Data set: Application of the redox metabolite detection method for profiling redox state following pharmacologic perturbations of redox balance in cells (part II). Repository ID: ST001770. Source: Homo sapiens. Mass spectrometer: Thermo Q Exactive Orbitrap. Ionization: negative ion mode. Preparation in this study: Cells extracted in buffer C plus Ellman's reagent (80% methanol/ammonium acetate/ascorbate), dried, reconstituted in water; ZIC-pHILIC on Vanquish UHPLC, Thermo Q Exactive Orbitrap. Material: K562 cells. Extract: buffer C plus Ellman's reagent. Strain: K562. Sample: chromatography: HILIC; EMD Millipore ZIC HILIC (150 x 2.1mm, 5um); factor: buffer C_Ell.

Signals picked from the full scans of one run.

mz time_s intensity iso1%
112.988 594 4.4e5 -
137.041 594 3.9e5 -
160.062 594 3.7e5 -
412.065 594 3.2e5 -
226.084 594 3.1e5 -
260.071 594 2.4e5 18
154.004 594 1.7e5 -
708.107 594 1.5e5 -
308.063 594 1.3e5 -
320.063 594 1.3e5 -
339.058 594 1.2e5 -
835.139 594 1.1e5 -
189.004 594 1.0e5 -
628.073 594 8.9e4 -
342.558 594 8.5e4 -
154.995 594 8.1e4 -
362.993 594 7.3e4 -
333.019 594 6.9e4 -
321.047 594 6.6e4 -
448.087 594 6.2e4 -
459.066 595 1.9e5 34
526.040 595 1.4e5 -
272.054 596 1.0e6 9
675.073 596 6.9e5 18
75.009 596 6.1e5 -
375.038 596 3.7e5 16
197.057 596 3.6e5 -
354.073 596 2.3e5 -
175.035 596 2.2e5 -
108.004 596 1.9e5 -
161.009 596 1.8e5 -
203.050 596 1.7e5 -
199.991 596 1.7e5 -
105.997 596 1.2e5 -
210.034 596 1.2e5 -
252.022 596 1.2e5 -
125.766 596 1.2e5 -
118.051 596 1.1e5 -
179.046 596 1.1e5 -
389.012 596 7.7e4 -
